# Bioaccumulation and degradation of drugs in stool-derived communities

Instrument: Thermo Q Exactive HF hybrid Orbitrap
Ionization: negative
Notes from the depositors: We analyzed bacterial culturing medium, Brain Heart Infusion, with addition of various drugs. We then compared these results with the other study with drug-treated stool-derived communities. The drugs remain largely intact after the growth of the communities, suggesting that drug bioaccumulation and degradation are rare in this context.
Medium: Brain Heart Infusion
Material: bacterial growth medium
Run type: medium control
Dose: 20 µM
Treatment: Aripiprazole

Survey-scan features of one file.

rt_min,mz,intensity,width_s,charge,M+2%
2.71,260.114,2.2e5,2,-,-
2.71,563.248,1.9e5,3,-,-
2.71,300.084,1.5e5,3,-,-
2.72,309.109,1.2e6,2,-,-
2.72,256.130,1.2e6,2,-,-
2.72,182.057,8.4e5,2,-,-
2.72,266.078,4.1e5,2,-,-
2.72,119.047,3.6e5,2,-,-
2.72,294.110,3.2e5,2,-,-
2.72,275.144,2.5e5,2,-,-
2.72,238.003,2.2e5,2,-,-
2.72,542.163,2.2e5,2,-,-
2.72,117.691,2.0e5,2,-,-
2.72,115.087,2.0e5,2,-,-
2.72,185.006,1.9e5,8,-,-
2.72,408.142,1.3e5,3,-,-
2.72,369.043,1.4e6,2,-,-
2.72,295.094,1.0e6,2,1,-
2.72,263.107,3.5e5,2,-,-
2.72,459.210,2.5e5,4,-,-
2.72,275.125,2.3e5,10,-,-
2.72,415.147,2.1e5,3,-,-
2.73,288.120,7.5e5,2,1,-
2.73,163.024,7.1e5,2,-,-
2.73,385.137,6.8e5,2,-,-
2.73,607.214,4.0e5,2,-,-
2.73,569.294,3.8e5,2,-,-
2.73,866.393,2.7e5,2,-,-
2.73,366.131,2.6e5,6,-,-
2.73,321.049,2.4e5,3,-,-
2.73,470.226,1.4e5,6,-,-
2.74,489.203,1.1e6,2,1,-
2.74,811.422,7.4e5,2,1,-
2.74,456.210,4.1e5,3,-,-
2.74,188.056,4.0e5,2,-,-
2.74,118.028,3.9e5,2,-,-
2.74,514.252,2.8e5,3,-,-
2.74,330.094,2.4e5,2,-,-
2.74,357.178,2.3e5,3,-,-
2.74,470.189,2.1e5,2,-,-
2.74,261.073,2.0e5,2,-,-
2.74,448.242,2.0e5,2,-,-
2.74,426.065,2.0e5,2,-,-
2.74,355.163,1.9e5,2,-,-
2.74,494.200,1.9e5,4,-,-
2.74,204.088,1.8e5,3,-,-
2.74,420.199,1.7e5,2,-,-
2.74,113.008,1.6e5,4,-,-
2.74,557.222,1.6e5,3,-,-
2.74,91.049,1.5e5,2,-,-
2.74,165.003,1.5e5,2,-,-
2.74,543.279,1.4e6,2,-,-
2.74,422.178,7.2e5,2,-,-
2.74,371.121,5.4e5,2,-,-
2.74,241.131,4.4e5,3,-,-
2.74,374.119,4.0e5,2,-,-
2.74,336.122,3.8e5,5,-,-
2.74,478.191,3.3e5,3,-,-
2.74,410.106,2.3e5,2,-,-
2.74,526.252,2.1e5,3,-,-
2.74,213.088,1.9e5,4,-,-
2.74,404.168,1.9e5,2,-,-
2.74,264.073,1.6e5,6,-,-
2.74,488.237,1.5e5,6,-,-
2.74,414.272,1.4e5,4,-,-
2.75,413.070,1.4e6,2,1,-
2.75,308.126,8.0e5,2,1,-
2.75,317.098,6.2e5,3,-,-
2.75,560.258,5.4e5,3,1,-
2.75,357.251,5.1e5,3,-,-
2.75,296.102,2.9e5,2,-,-
2.75,566.752,2.7e5,2,-,-
2.75,541.263,2.5e5,2,-,-
2.75,261.099,2.4e5,2,-,-
2.75,476.215,2.1e5,2,-,-
2.75,422.070,1.9e5,2,-,-
2.75,314.136,1.7e5,2,-,-
2.75,295.006,1.5e5,2,-,-
2.76,210.088,1.5e6,2,-,-
2.76,209.066,1.3e6,3,-,-
2.76,685.319,1.1e6,2,2,-
2.76,341.109,5.8e5,2,-,-
2.76,359.194,3.7e5,4,-,-
2.76,351.141,3.0e5,2,-,-
2.76,216.099,2.9e5,4,-,-
2.76,657.323,2.9e5,2,-,-
2.76,324.120,2.8e5,2,-,-
2.76,355.235,2.7e5,2,-,-
2.76,197.012,2.4e5,2,-,-
2.76,343.126,1.9e5,5,-,-
2.76,112.963,1.5e5,5,-,-
2.77,746.357,4.8e5,3,1,-
2.77,444.210,4.1e5,4,-,-
2.77,506.274,3.3e5,3,-,-
2.77,173.926,3.2e5,8,-,-
2.77,420.235,2.7e5,3,-,-
2.77,343.235,1.9e5,2,-,-
2.77,455.103,1.9e5,2,-,-
2.77,645.312,1.7e5,4,-,-
2.77,355.174,1.4e5,2,-,-
2.77,357.105,1.4e5,2,-,-
2.77,252.018,1.4e5,6,-,-
2.77,210.992,1.2e6,2,-,-
2.77,284.137,9.4e5,2,-,-
2.77,270.121,4.2e5,2,-,-
2.77,430.194,4.1e5,3,1,-
2.77,251.079,3.9e5,2,-,-
2.77,366.215,2.3e5,2,-,-
2.77,307.115,2.1e5,3,-,-
2.77,473.153,1.9e5,2,-,-
2.77,325.017,1.6e5,2,-,-
2.78,224.023,7.3e5,2,-,-
2.78,87.008,6.4e5,2,-,-
2.78,166.034,5.3e5,2,-,-
2.78,691.236,4.8e5,2,-,-
2.78,407.168,4.3e5,7,1,-
2.78,500.237,3.7e5,3,1,-
2.78,224.078,2.7e5,3,-,-
2.78,385.257,2.7e5,2,-,-
2.78,216.110,2.1e5,2,-,-
2.78,452.179,2.1e5,3,-,-
2.78,421.246,2.0e5,2,-,-
2.78,521.211,1.4e5,3,-,-
2.79,229.083,1.2e6,2,-,-
2.79,428.215,6.3e5,3,1,-
2.79,320.173,5.0e5,2,-,-
2.79,338.184,5.0e5,2,-,-
2.79,171.077,3.9e5,3,-,-
2.79,572.115,3.6e5,2,-,-
2.79,444.174,2.5e5,2,-,-
2.79,343.163,2.0e5,2,-,-
2.79,278.088,1.4e5,2,-,-
2.79,201.088,1.5e6,2,-,-
2.79,517.214,1.1e6,2,1,-
2.79,504.148,9.7e5,4,1,-
2.79,387.189,9.5e5,3,-,-
2.79,431.179,6.8e5,4,1,-
2.79,513.232,4.3e5,2,-,-
2.79,263.071,4.2e5,3,-,-
2.79,353.183,3.4e5,2,-,-
2.79,264.109,3.1e5,4,-,-
2.79,216.052,3.0e5,6,-,-
2.79,327.168,2.5e5,2,-,-
2.79,446.191,1.5e5,2,-,-
2.79,75.525,1.4e5,2,-,-
2.80,373.173,1.4e6,3,1,-
2.80,499.253,1.3e6,2,1,-
2.80,253.131,1.2e6,2,-,-
2.80,290.136,9.4e5,3,-,-
2.80,72.008,8.6e5,2,-,-
2.80,304.152,8.4e5,2,-,-
2.80,188.104,5.6e5,2,-,-
2.80,180.981,4.9e5,3,-,-
2.80,287.136,3.5e5,4,-,-
2.80,447.210,3.4e5,2,-,-
2.80,406.183,3.2e5,3,-,-
2.80,369.043,3.1e5,2,-,-
2.80,315.168,3.0e5,3,-,-
2.80,303.083,2.7e5,2,-,-
2.80,105.031,2.4e5,2,-,-
2.80,546.243,2.2e5,2,-,-
2.80,101.071,2.2e5,1,-,-
2.80,435.236,2.0e5,2,-,-
2.80,364.119,1.8e5,3,-,-
2.80,504.232,1.4e5,1,-,-
2.80,153.000,1.4e5,1,-,-
2.81,403.149,1.2e6,2,-,-
2.81,392.114,1.2e6,2,-,-
2.81,546.735,8.6e5,2,2,-
2.81,429.199,6.3e5,3,-,-
2.81,549.088,4.5e5,2,-,-
2.81,365.157,4.4e5,2,-,-
2.81,238.987,4.2e5,3,-,-
2.81,182.996,3.9e5,3,-,-
2.81,180.077,3.5e5,2,-,-
2.81,445.194,2.9e5,6,-,-
2.81,295.094,2.8e5,2,-,-
2.81,211.001,2.5e5,2,-,-
2.81,210.007,2.1e5,2,-,-
2.81,808.306,1.9e5,2,-,-
2.81,571.273,1.8e5,2,-,-
2.81,381.152,1.6e5,2,-,-
2.81,389.168,7.5e5,4,-,-
2.81,88.987,5.7e5,3,-,-
2.81,604.248,5.2e5,3,-,-
2.81,586.285,5.1e5,2,-,-
2.81,325.054,3.8e5,2,-,-
2.81,95.024,3.7e5,3,-,-
2.81,502.216,3.2e5,5,-,-
2.81,306.083,2.8e5,2,-,-
2.81,658.307,2.8e5,2,-,-
2.81,405.071,2.7e5,2,-,-
2.81,474.221,2.5e5,6,-,-
2.81,433.242,2.3e5,2,-,-
2.82,245.971,1.5e6,2,-,-
2.82,147.042,1.1e6,2,-,-
2.82,191.030,1.1e6,4,-,-
2.82,293.099,8.8e5,2,-,-
2.82,195.992,8.2e5,2,-,-
2.82,129.019,8.1e5,3,-,-
2.82,183.970,8.0e5,2,-,-
2.82,629.309,7.6e5,2,1,-
2.82,246.110,6.4e5,4,-,-
2.82,383.114,5.7e5,2,-,-
2.82,279.018,5.5e5,2,-,-
2.82,297.086,5.4e5,2,-,-
2.82,146.542,5.3e5,2,-,-
2.82,201.981,4.6e5,2,-,-
2.82,145.550,4.5e5,2,-,-
2.82,85.028,4.4e5,8,-,-
2.82,419.131,3.5e5,2,-,-
2.82,345.050,3.5e5,3,-,-
2.82,132.043,3.5e5,2,-,-
2.82,399.054,3.5e5,2,-,-
2.82,160.061,3.4e5,9,-,-
2.82,387.237,3.3e5,3,-,-
2.82,335.147,3.2e5,2,-,-
2.82,261.073,2.6e5,3,-,-
2.82,268.050,2.6e5,2,-,-
2.82,344.147,2.5e5,4,-,-
2.82,148.061,2.3e5,2,-,-
2.82,573.253,2.2e5,2,-,-
2.82,357.226,2.1e5,6,-,-
2.82,300.121,1.6e5,3,-,-
2.83,138.984,1.3e6,2,-,-
2.83,220.082,1.3e6,2,-,-
2.83,417.163,9.9e5,2,-,-
2.83,315.081,7.5e5,2,-,-
2.83,374.169,6.4e5,2,-,-
2.83,258.110,5.6e5,2,-,-
2.83,345.142,4.8e5,2,-,-
2.83,253.014,4.8e5,2,-,-
2.83,676.307,3.8e5,2,-,-
2.83,94.994,3.4e5,2,-,-
2.83,443.081,3.2e5,2,-,-
2.83,278.125,2.8e5,4,-,-
2.83,280.104,1.5e6,3,-,-
2.83,239.077,1.5e6,2,-,-
2.83,174.088,1.4e6,2,-,-
2.83,193.035,6.4e5,5,-,-
2.83,602.196,5.4e5,2,-,-
2.83,205.976,2.8e5,2,-,-
2.83,289.068,2.6e5,2,-,-
2.83,173.093,2.0e5,5,-,-
2.83,416.179,1.9e5,4,-,-
2.84,393.152,9.6e5,4,-,-
2.84,202.083,8.5e5,2,-,-
2.84,456.210,7.5e5,3,-,-
2.84,343.210,6.7e5,3,-,-
2.84,324.168,4.4e5,3,-,-
2.84,337.126,2.7e5,3,-,-
2.84,299.136,2.1e5,3,-,-
2.85,318.131,1.4e6,3,1,-
2.85,171.006,8.7e5,2,-,-
2.85,308.099,5.7e5,3,-,-
2.85,574.213,2.8e5,3,-,-
2.85,201.135,2.3e5,2,-,-
2.85,401.215,2.1e5,6,-,-
2.85,190.035,2.0e5,2,-,-
2.85,711.406,1.9e5,3,-,-
2.86,523.325,1.1e6,3,1,-
2.86,276.120,6.2e5,3,-,-
2.86,293.049,5.9e5,2,-,-
2.86,385.173,4.3e5,2,-,-
2.86,235.076,4.3e5,2,-,-
2.86,701.274,4.2e5,2,-,-
2.86,329.220,3.8e5,6,-,-
2.86,215.033,2.6e5,2,-,-
2.86,98.024,2.5e5,6,-,-
2.86,313.152,2.5e5,2,-,-
2.86,415.184,1.8e5,2,-,-
2.86,289.124,1.8e5,3,-,-
2.86,210.992,1.3e6,3,-,-
2.86,547.227,1.0e6,2,2,-
2.86,315.204,9.4e5,3,1,-
2.86,559.199,5.8e5,2,-,-
2.86,511.098,5.5e5,2,-,-
2.86,473.163,5.2e5,2,-,-
2.86,415.231,4.3e5,3,-,-
2.86,513.123,3.9e5,2,-,-
2.86,601.212,3.9e5,2,-,-
2.86,173.926,2.7e5,3,-,-
2.86,537.168,2.7e5,2,-,-
2.86,122.071,2.2e5,3,-,-
2.86,504.232,2.1e5,2,-,-
2.86,166.062,2.0e5,2,-,-
2.86,367.136,2.0e5,2,-,-
2.86,618.237,1.8e5,2,-,-
2.86,218.030,1.7e5,2,-,-
2.86,441.034,1.4e5,2,-,-
2.87,341.109,1.3e6,3,-,-
2.87,589.211,1.2e6,2,1,-
2.87,545.184,1.1e6,3,1,-
2.87,377.086,9.8e5,3,1,34
2.87,729.231,8.4e5,2,-,-
2.87,354.179,7.4e5,3,1,-
2.87,228.064,6.5e5,3,-,-
2.87,250.093,6.2e5,4,-,-
2.87,459.045,5.4e5,3,-,-
2.87,600.299,3.3e5,2,-,-
2.87,191.003,2.9e5,7,-,-
2.87,311.038,2.7e5,2,-,-
2.87,320.146,2.4e5,2,-,-
2.87,533.136,2.2e5,2,-,-
2.87,592.210,2.1e5,2,-,-
2.87,475.131,2.0e5,2,-,-
2.87,557.258,2.0e5,3,-,-
2.88,403.184,1.4e6,6,1,-
2.88,431.104,9.6e5,3,1,-
2.88,558.216,9.5e5,2,-,-
2.88,722.301,5.7e5,2,1,-
2.88,598.285,4.3e5,2,-,-
2.88,414.200,4.0e5,2,-,-
2.88,373.192,4.0e5,2,-,-
2.88,167.997,3.8e5,2,-,-
2.88,401.168,3.2e5,3,-,-
2.88,396.189,2.7e5,2,-,-
2.88,745.301,2.6e5,2,-,-
2.88,358.173,2.2e5,2,-,-
2.88,168.042,2.2e5,3,-,-
2.88,304.145,1.7e5,2,-,-
2.88,416.251,1.6e5,4,-,-
2.88,373.221,1.5e5,3,-,-
2.88,453.210,1.5e5,2,-,-
2.88,547.200,1.2e6,1,-,-
2.88,433.194,1.0e6,2,-,-
2.88,323.029,8.9e5,2,-,-
2.88,304.115,6.8e5,3,-,-
2.88,518.173,6.6e5,1,-,-
2.88,329.147,4.9e5,2,-,-
2.88,419.179,4.2e5,2,-,-
2.88,460.205,4.1e5,6,-,-
2.88,543.690,3.5e5,3,-,-
2.88,276.139,3.0e5,3,-,-
2.88,587.269,3.0e5,2,-,-
2.88,375.152,2.5e5,3,-,-
2.88,395.131,2.3e5,2,-,-
2.88,487.216,2.3e5,2,-,-
2.88,422.178,2.3e5,3,-,-
2.88,447.174,2.2e5,5,-,-
2.88,412.257,1.4e5,3,-,-
2.88,418.166,1.4e5,3,-,-
2.89,253.131,6.9e5,2,-,-
2.89,473.091,5.7e5,2,-,-
2.89,178.072,4.9e5,2,-,-
2.89,544.226,3.8e5,2,-,-
2.89,677.338,3.4e5,2,-,-
2.89,343.163,2.2e5,2,-,-
2.89,547.289,2.2e5,2,-,-
2.89,348.142,2.1e5,3,-,-
2.89,420.236,2.1e5,2,-,-
2.89,400.232,1.6e5,3,-,-
2.89,140.011,1.4e5,2,-,-
2.90,115.003,1.0e6,2,-,-
2.90,161.056,9.2e5,3,-,-
2.90,134.034,7.1e5,2,-,-
2.90,114.019,6.2e5,2,-,-
2.90,246.109,6.1e5,2,-,-
2.90,185.056,3.8e5,3,-,-
2.90,303.060,3.6e5,1,-,-
2.90,206.067,3.4e5,2,-,-
2.90,405.071,2.8e5,3,-,-
2.90,166.965,2.3e5,3,-,-
2.90,329.195,1.8e5,3,-,-
2.90,362.023,1.5e5,2,-,-
2.90,116.071,1.3e6,6,-,-
2.90,257.126,5.2e5,4,-,-
2.90,373.066,4.0e5,2,-,-
2.90,371.157,3.2e5,2,-,-
2.90,301.044,3.0e5,2,-,-
2.90,236.023,2.2e5,3,-,-
2.90,543.243,2.2e5,2,-,-
2.90,457.134,2.0e5,2,-,-
2.90,443.192,1.9e5,2,-,-
2.91,322.045,1.3e6,2,1,-
2.91,483.294,1.1e6,2,1,-
2.91,202.083,6.7e5,3,-,-
2.91,443.632,5.2e5,2,-,-
2.91,488.878,4.7e5,2,-,-
2.91,308.162,4.4e5,3,-,-
2.91,581.271,3.7e5,2,-,-
2.91,257.114,3.5e5,2,-,-
2.91,370.150,2.7e5,2,-,-
2.91,112.936,2.6e5,2,-,-
2.91,204.015,2.5e5,2,-,-
2.91,310.152,2.3e5,4,-,-
2.91,406.138,1.8e5,2,-,-
2.91,412.883,1.8e5,2,-,-
2.92,196.950,1.2e6,2,-,-
2.92,342.144,6.3e5,2,-,-
2.92,158.925,4.8e5,2,-,-
2.92,294.928,4.3e5,2,-,-
2.92,420.022,4.3e5,2,-,-
2.92,264.147,3.6e5,2,-,-
2.92,178.940,3.1e5,2,-,-
2.92,412.113,3.0e5,2,-,-
2.92,559.238,3.0e5,4,-,-
2.92,178.884,2.7e5,2,-,-
2.92,97.237,2.7e5,3,-,-
2.92,96.701,2.7e5,2,-,-
